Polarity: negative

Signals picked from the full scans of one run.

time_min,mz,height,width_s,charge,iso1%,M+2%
2.27,1170.077,7.2e1,5,-,-,-
2.27,470.021,6.7e1,6,-,-,-
2.27,745.094,4.1e3,4,1,26,23
2.27,452.000,4.0e3,4,1,12,15
2.27,373.024,3.6e3,4,-,-,-
2.27,374.027,3.4e3,4,1,9,-
2.27,825.053,1.2e3,3,1,30,31
2.27,665.141,7.5e2,4,1,28,21
2.27,1118.153,4.5e2,2,1,40,40
2.27,531.962,3.0e2,3,1,17,-
2.27,905.008,2.5e2,3,-,-,-
2.27,614.062,1.1e2,3,-,-,-
2.27,877.969,9.7e1,3,-,-,-
2.27,1135.176,9.2e1,3,-,-,-
2.27,194.014,7.7e1,4,-,-,-
2.27,829.056,6.6e1,3,-,-,-
2.27,260.022,6.3e1,5,-,-,-
2.28,372.636,2.7e3,3,-,-,-
2.28,372.492,2.4e3,4,-,-,-
2.28,372.330,1.3e3,4,-,-,-
2.28,130.033,6.6e2,3,1,8,7
2.28,259.013,6.4e2,4,-,-,-
2.28,372.897,4.7e2,3,-,-,-
2.28,374.601,4.3e2,3,-,-,-
2.28,373.265,4.2e2,3,-,-,-
2.28,274.992,3.6e2,5,-,-,-
2.28,241.005,2.9e2,4,1,12,-
2.28,373.613,2.0e2,2,-,-,-
2.28,290.990,2.0e2,4,-,-,-
2.28,534.105,1.6e2,4,-,-,-
2.28,209.991,1.3e2,3,-,-,-
2.28,878.984,1.0e2,4,-,-,-
2.28,1545.126,7.9e1,3,-,-,-
2.28,1200.109,6.8e1,3,-,-,-
2.28,1251.037,6.4e1,3,1,94,-
2.28,879.968,5.6e1,4,-,-,-
2.28,1515.155,5.4e1,4,-,-,-
2.28,373.433,5.4e1,2,-,-,-
2.28,1140.120,4.9e1,3,-,-,-
2.28,880.990,4.8e1,5,-,-,-
2.29,371.998,4.0e3,3,-,-,-
2.29,1172.072,9.4e2,5,1,52,-
2.29,1175.079,2.3e2,5,1,84,34
2.29,227.025,1.2e2,5,-,-,-
2.29,790.153,9.7e1,5,-,-,-
2.29,292.092,9.1e1,3,-,-,-
2.29,895.988,8.9e1,5,-,-,-
2.29,1156.100,8.3e1,4,-,-,-
2.29,470.014,6.1e1,3,-,-,-
2.30,767.082,2.9e2,6,-,-,-
2.30,800.010,2.5e2,5,-,-,-
2.30,785.053,1.5e2,6,-,-,-
2.30,376.055,7.8e1,7,-,-,-
2.30,796.021,7.8e1,4,-,-,-
2.31,798.009,9.7e2,6,-,-,-
2.31,783.054,4.1e2,6,-,-,-
2.31,1282.236,2.6e2,3,-,-,-
2.31,770.063,8.5e1,6,-,-,-
2.32,909.171,3.5e2,3,-,-,-
2.32,718.052,1.9e2,6,1,32,17
2.32,1283.224,1.3e2,4,-,-,-
2.33,911.175,8.9e1,3,-,-,-
2.33,248.850,6.3e1,4,-,-,-
2.33,536.117,2.0e2,3,-,-,-
2.33,470.967,1.7e2,5,1,23,-
2.38,418.088,4.6e2,3,1,16,10
2.38,467.069,5.6e1,4,-,-,-
2.39,464.070,1.8e3,2,-,-,-
2.39,465.079,3.6e2,3,-,-,-
2.39,466.074,3.6e2,4,-,-,-
2.41,224.058,1.7e2,4,1,19,-
2.42,179.040,6.9e1,3,-,-,-
2.44,341.097,2.4e2,3,-,-,-
2.46,303.075,1.6e2,3,-,-,-
2.52,450.064,9.8e1,2,-,-,-
2.54,432.004,7.1e1,3,-,-,-
2.55,374.054,1.0e2,4,-,-,-
2.56,438.059,3.2e2,4,-,-,-
2.58,479.045,2.2e2,4,-,-,-
2.58,338.092,1.3e2,4,-,-,-
2.59,477.030,1.8e2,4,1,30,-
2.66,316.079,2.7e2,2,-,-,-
2.66,413.993,7.7e1,3,-,-,-
2.67,373.047,4.7e1,5,-,-,-
2.68,374.060,5.6e2,3,1,14,8
2.69,466.055,1.4e2,3,-,-,-
2.70,450.059,2.3e2,4,-,-,-
2.71,218.105,9.1e1,2,-,-,-
2.73,727.196,5.1e1,2,-,-,-
2.77,138.058,8.0e1,3,-,-,-
2.80,504.089,6.1e1,3,-,-,-
2.83,404.010,9.3e1,3,-,-,-
2.87,479.087,1.6e3,4,-,-,-
2.87,480.087,1.6e3,3,1,16,-
2.87,577.010,2.2e2,3,-,-,-
2.87,414.092,1.9e2,3,-,-,-
2.88,353.104,7.2e1,2,-,-,-
2.88,315.079,5.0e1,3,-,-,-
2.93,372.044,7.1e1,4,-,-,-
2.93,432.103,2.6e2,3,-,-,-
2.94,447.120,2.5e2,3,1,21,-
2.97,484.980,1.6e2,2,-,-,-
2.97,773.126,6.8e1,2,-,-,-
2.98,387.060,1.2e3,3,-,-,-
2.98,388.059,8.6e2,3,1,15,-
2.98,727.202,2.3e2,3,1,32,-
2.98,811.092,6.3e1,3,-,-,-
2.99,372.047,6.6e1,21,-,-,-
3.13,420.043,1.7e3,3,-,-,-
3.13,422.049,3.4e2,2,-,-,-
3.13,421.053,3.3e2,2,-,-,-
3.13,518.970,5.4e1,3,-,-,-
3.14,436.044,4.9e2,4,1,18,20
3.15,508.103,3.0e2,3,1,19,-
3.16,323.135,6.7e2,3,1,16,-
3.20,494.090,7.5e1,3,-,-,-
3.21,285.063,3.3e2,3,-,-,-
3.24,137.018,6.9e1,3,-,-,-
3.28,267.092,6.0e1,4,-,-,-
3.29,388.077,9.7e1,4,-,-,-
3.31,551.179,2.1e2,3,-,-,-
3.31,343.073,1.0e2,3,-,-,-
3.33,137.011,4.7e1,8,-,-,-
3.35,549.264,8.7e1,2,-,-,-
3.37,1040.150,8.7e1,3,-,-,-
3.37,1041.140,6.2e1,3,-,-,-
3.38,493.091,4.2e3,2,-,-,-
3.38,985.225,6.7e2,2,1,42,40
3.38,428.108,6.7e2,3,-,-,-
3.38,496.113,2.2e2,4,-,-,-
3.38,492.629,1.9e2,2,-,-,-
3.38,1023.184,5.3e1,4,-,-,-
3.39,940.172,1.7e3,3,1,37,30
3.39,572.066,6.2e2,3,-,-,-
3.39,860.217,3.8e2,3,1,36,26
3.39,993.089,2.9e2,3,1,45,-
3.39,290.989,1.2e2,4,-,-,-
3.39,1486.202,1.1e2,2,1,138,-
3.39,1020.139,1.1e2,3,-,-,-
3.39,430.110,9.2e1,4,-,-,-
3.39,978.127,6.0e1,4,-,-,-
3.40,448.047,3.3e3,3,-,-,-
3.40,494.103,3.2e3,4,-,-,-
3.40,447.693,1.2e3,3,-,-,-
3.40,895.124,7.0e2,3,1,39,27
3.40,450.054,4.1e2,5,-,-,-
3.40,527.019,3.7e2,2,1,18,-
3.40,927.119,1.3e2,3,-,-,-
3.40,1441.164,1.3e2,2,1,139,107
3.40,429.118,9.7e1,5,-,-,-
3.40,1388.235,8.6e1,2,-,-,-
3.40,445.046,6.8e1,6,-,-,-
3.40,241.004,6.2e1,3,-,-,-
3.40,390.076,4.7e1,3,-,-,-
3.41,815.164,7.9e2,3,1,44,23
3.41,447.554,5.7e2,2,-,-,-
3.41,948.033,3.5e2,3,1,46,-
3.41,479.050,3.2e2,4,1,20,21
3.41,463.056,1.4e2,4,1,31,-
3.41,1024.191,1.3e2,3,-,-,-
3.41,259.016,1.3e2,3,-,-,-
3.41,919.095,1.3e2,3,-,-,-
3.41,933.084,9.3e1,3,1,46,-
3.41,1399.123,8.3e1,2,-,-,-
3.41,445.038,7.7e1,5,-,-,-
3.41,1396.111,7.0e1,3,1,136,-
3.41,248.849,6.5e1,5,-,-,-
3.41,813.149,5.6e1,3,-,-,-
3.41,951.028,4.7e1,5,-,-,-
3.42,388.081,2.7e2,3,-,-,-
3.43,451.056,2.4e2,6,-,-,-
3.43,545.977,1.5e2,3,-,-,-
3.43,417.110,1.1e2,3,-,-,-
3.43,886.098,4.7e1,2,-,-,-
3.44,385.118,2.1e2,3,-,-,-
3.44,137.020,1.4e2,2,-,-,-
3.45,223.063,4.4e2,3,1,16,-
3.45,530.037,5.4e1,2,-,-,-
3.52,388.077,3.5e2,3,1,14,-
3.54,446.121,1.5e2,3,-,-,-
3.54,247.064,8.0e1,3,-,-,-
3.55,277.119,5.8e1,4,-,-,-
3.56,755.211,3.1e2,3,-,-,-
3.56,449.062,5.3e1,5,-,-,-
3.57,455.095,5.4e1,5,-,-,-
3.69,247.062,9.4e1,3,-,-,-
3.69,683.261,6.5e1,3,-,-,-
3.70,508.103,2.7e2,3,1,26,-
3.74,771.208,1.0e2,3,-,-,-
3.74,385.121,9.1e1,4,1,22,-
3.74,501.131,6.0e1,3,-,-,-
3.75,739.208,6.6e3,3,1,30,9
3.75,838.144,2.6e2,3,1,84,24
3.75,837.186,1.6e2,3,-,-,-
3.75,792.124,1.2e2,3,1,62,-
3.75,1133.321,1.1e2,3,-,-,-
3.75,223.061,1.0e2,3,-,-,-
3.75,857.158,7.0e1,4,1,53,-
3.75,593.158,5.4e1,3,-,-,-
3.75,807.206,4.9e1,2,-,-,-
3.76,400.077,7.3e1,3,-,-,-
3.76,444.004,5.8e1,3,-,-,-
3.80,434.056,2.3e3,2,-,-,-
3.80,450.061,6.1e2,4,1,20,18
3.80,436.064,4.4e2,3,-,-,-
3.80,435.069,4.3e2,3,-,-,-
3.80,520.980,9.9e1,3,-,-,-
3.80,532.983,7.0e1,2,-,-,-
3.81,423.067,1.1e3,3,-,-,-
3.81,424.062,7.1e2,4,1,18,5
3.81,583.210,7.9e1,3,-,-,-
3.81,437.073,6.8e1,4,-,-,-
3.82,811.312,8.9e1,4,1,47,-
3.83,396.174,6.7e1,2,-,-,-
3.84,385.093,4.3e3,2,-,-,-
3.84,386.115,1.8e3,3,-,-,-
3.84,205.045,1.4e3,2,-,-,-
3.84,223.059,1.2e3,4,-,-,-
3.84,824.154,6.7e2,4,1,48,-
3.84,247.062,6.3e2,3,1,19,-
3.84,771.237,5.2e2,3,1,36,-
3.84,1210.280,4.8e2,3,1,82,44
3.84,387.125,3.7e2,3,-,-,-
3.84,871.169,3.5e2,3,1,38,-
3.84,190.027,3.5e2,4,1,13,-
3.84,265.074,2.2e2,3,-,-,-
3.84,164.048,2.0e2,3,1,15,-
3.84,325.095,1.9e2,5,1,16,-
3.84,421.094,9.9e1,3,-,-,-
3.84,875.160,6.5e1,3,1,43,-
3.84,860.137,6.2e1,4,-,-,-
3.84,367.105,5.9e1,3,-,-,-
3.85,206.058,2.7e2,3,1,19,-
3.85,551.182,2.5e2,4,1,33,-
3.85,224.069,2.0e2,4,-,-,-
3.85,769.226,2.0e2,4,1,40,-
3.85,325.099,1.9e2,4,-,-,-
3.85,295.086,1.1e2,2,-,-,-
3.85,221.083,9.5e1,3,-,-,-
3.85,795.204,9.2e1,2,-,-,-
3.85,179.070,7.5e1,4,-,-,-
3.85,1208.290,5.1e1,2,1,90,-
3.86,530.042,3.7e2,4,1,55,-
3.86,427.110,7.3e1,3,-,-,-
3.86,528.041,5.1e1,3,-,-,-
3.86,533.047,4.9e1,5,-,-,-
3.86,581.191,8.0e1,3,-,-,-
3.87,431.196,1.5e2,5,-,-,-
3.88,468.154,2.0e2,3,-,-,-
3.88,593.156,1.6e2,3,1,24,-
3.89,231.062,1.1e3,3,-,-,-
3.89,232.075,2.3e2,3,-,-,-
3.89,233.072,1.2e2,3,1,16,-
3.90,755.207,8.2e1,3,-,-,-
3.92,479.063,1.4e3,4,1,17,26
3.92,493.066,2.1e2,4,-,-,-
3.92,433.210,1.5e2,3,-,-,-
3.92,861.170,1.1e2,4,-,-,-
3.92,711.116,7.5e1,4,-,-,-
3.92,557.021,5.5e1,3,-,-,-
3.93,873.171,3.2e2,3,1,37,57
3.93,509.056,2.9e2,4,1,23,33
3.93,575.982,1.7e2,4,1,36,-
3.93,525.056,9.7e1,5,1,20,-
3.95,506.124,2.6e2,3,1,22,-
3.97,389.132,1.1e2,3,-,-,-
3.97,137.011,5.0e1,26,-,-,-
3.97,577.161,8.7e1,4,-,-,-
3.97,530.042,4.9e1,3,-,-,-
3.98,386.119,5.6e2,4,1,21,-
3.98,205.050,5.3e2,4,1,14,-
3.98,223.062,4.9e2,3,1,15,-
3.98,609.150,4.0e2,3,-,-,-
3.98,824.158,2.7e2,2,-,-,-
3.98,247.063,2.7e2,3,-,-,-
3.98,485.042,8.5e1,3,-,-,-
3.98,265.076,7.9e1,3,-,-,-
3.98,164.048,7.4e1,3,-,-,-
3.98,474.008,4.8e1,4,-,-,-
3.99,755.207,1.0e3,3,1,39,12
3.99,190.030,1.1e2,3,-,-,-
3.99,455.089,5.5e1,3,-,-,-
3.99,734.168,4.8e1,3,-,-,-
4.00,681.245,2.5e2,3,-,-,-
4.00,357.139,7.4e1,3,-,-,-
4.01,519.192,2.0e2,3,-,-,-
4.02,431.194,3.7e2,3,1,27,-
4.02,484.105,7.8e1,3,-,-,-
4.02,797.335,5.0e1,4,-,-,-
4.02,153.094,4.9e1,4,-,-,-
4.03,433.212,4.3e2,3,1,23,-
4.03,385.190,2.8e2,3,-,-,-
4.03,486.128,7.4e1,3,-,-,-
4.03,387.202,5.1e1,3,-,-,-
4.03,193.052,7.9e1,4,-,-,-
4.04,369.084,4.1e2,3,1,22,-
4.05,389.130,7.8e1,4,-,-,-
4.08,385.122,5.4e1,5,-,-,-
4.11,756.214,7.2e1,5,-,-,-
4.12,533.167,6.3e1,3,1,42,-
4.15,567.144,6.6e1,4,2,56,-
4.16,648.168,3.4e2,4,2,68,-
4.16,1341.349,3.1e2,4,1,65,26
4.16,825.253,2.7e2,3,-,-,-
4.17,369.087,2.2e2,3,-,-,-
4.17,352.111,1.1e2,2,-,-,-
4.17,460.131,7.6e1,3,-,-,-
4.18,657.171,5.8e1,4,1,28,-
4.19,755.207,5.2e1,3,-,-,-
4.19,513.214,1.5e2,4,-,-,-
4.21,551.185,5.3e1,3,-,-,-
4.25,692.080,1.4e2,5,1,71,-
4.26,594.159,1.1e3,3,1,26,-
4.26,646.070,9.6e1,3,-,-,-
4.27,593.148,3.6e3,3,-,-,-
4.27,322.095,2.6e2,3,-,-,-
4.27,692.074,1.3e2,4,-,-,-
4.27,825.259,5.6e1,4,1,45,-
4.28,402.094,1.9e2,3,-,-,-
4.29,420.041,1.0e2,4,1,29,-
4.29,235.121,1.0e2,4,-,-,-
4.30,1249.336,6.5e1,4,-,-,-
4.30,431.197,5.4e1,2,-,-,-
4.31,581.186,7.1e1,5,1,36,-
4.31,1359.365,6.0e1,4,1,75,-
4.34,436.077,4.2e2,3,-,-,-
4.34,438.075,5.9e1,2,-,-,-
4.35,623.165,1.1e2,5,-,-,-
4.36,513.216,5.2e1,3,-,-,-
4.36,755.236,1.0e2,4,-,-,-
4.37,753.229,6.7e2,3,-,-,-
4.37,739.217,1.1e2,4,-,-,-
4.39,475.176,1.0e2,3,-,-,-
4.41,402.093,1.9e2,4,-,-,-
4.45,521.210,7.8e1,4,-,-,-
4.47,813.330,7.1e1,3,-,-,-
4.52,446.045,1.4e3,4,-,-,-
4.52,478.064,1.4e3,3,-,-,-
4.52,447.054,1.1e3,4,-,-,-
4.52,479.065,1.0e3,4,-,-,-
4.52,480.069,6.5e2,4,1,27,14
4.52,509.063,1.7e2,4,-,-,-
4.52,575.989,1.6e2,4,1,33,21
4.52,955.143,1.2e2,3,1,47,-
4.52,977.130,7.2e1,2,-,-,-
4.52,448.072,1.8e3,3,-,-,-
4.52,450.079,3.4e2,3,1,22,-
4.52,509.057,1.4e2,4,-,-,-
4.52,466.077,8.5e1,4,-,-,-
4.53,464.076,4.8e2,4,-,-,-
4.55,739.212,9.8e1,4,1,35,-
4.55,510.060,4.8e1,5,-,-,-
4.56,530.113,1.2e2,4,-,-,-
4.57,431.197,2.7e2,4,-,-,-
4.57,753.235,1.6e2,3,-,-,-
4.58,754.228,7.1e1,4,-,-,-
4.61,577.146,5.4e3,5,-,-,-
4.61,578.162,2.0e3,3,1,27,-
4.61,676.081,3.1e2,5,-,-,-
4.61,677.088,2.5e2,4,1,37,23
4.61,1155.328,2.2e2,2,1,59,25
4.61,640.163,7.6e1,3,1,36,-
4.62,603.606,5.3e1,4,2,69,-
4.62,665.135,4.9e1,4,-,-,-
4.63,675.130,8.8e1,4,-,-,-
4.66,565.198,3.1e2,3,1,26,-
4.66,618.114,5.1e1,3,-,-,-
4.67,267.078,4.8e1,4,-,-,-
4.68,607.169,5.6e1,2,-,-,-
4.68,620.122,5.3e1,5,-,-,-
4.69,521.207,2.0e2,3,1,31,-
4.69,329.144,1.8e2,4,-,-,-
4.70,359.155,8.0e1,4,-,-,-
4.71,781.300,5.9e1,4,1,47,-
4.77,137.009,5.1e1,10,-,-,-
4.79,533.167,1.4e2,4,-,-,-
4.79,717.280,7.6e1,9,1,44,-
4.79,341.123,7.6e2,4,1,22,-
4.79,594.098,3.5e2,4,-,-,-
4.79,486.054,5.2e1,3,-,-,-
4.80,389.130,1.4e2,7,1,21,-
4.82,753.234,1.1e2,5,1,41,-
4.82,387.168,5.5e1,4,-,-,-
4.87,193.053,5.7e1,6,-,-,-
4.88,484.000,1.9e2,3,-,-,-
4.88,456.006,1.1e2,6,-,-,-
4.88,505.134,8.1e1,4,-,-,-
4.89,389.125,8.5e1,6,-,-,-
4.90,732.065,2.1e3,5,1,63,20
4.90,224.065,9.0e2,4,-,-,-
4.90,703.115,5.7e2,5,1,30,13
4.90,717.098,1.3e2,4,1,61,-
4.90,737.072,1.0e2,4,1,39,-
4.90,371.065,4.7e1,3,-,-,-
4.90,223.040,2.3e3,2,-,-,-
4.90,339.074,1.5e3,3,1,17,-
4.90,133.014,8.7e2,9,-,-,-
4.90,679.152,8.4e2,4,1,28,9
4.90,427.105,5.8e2,8,1,26,-
4.90,208.037,4.7e2,5,-,-,-
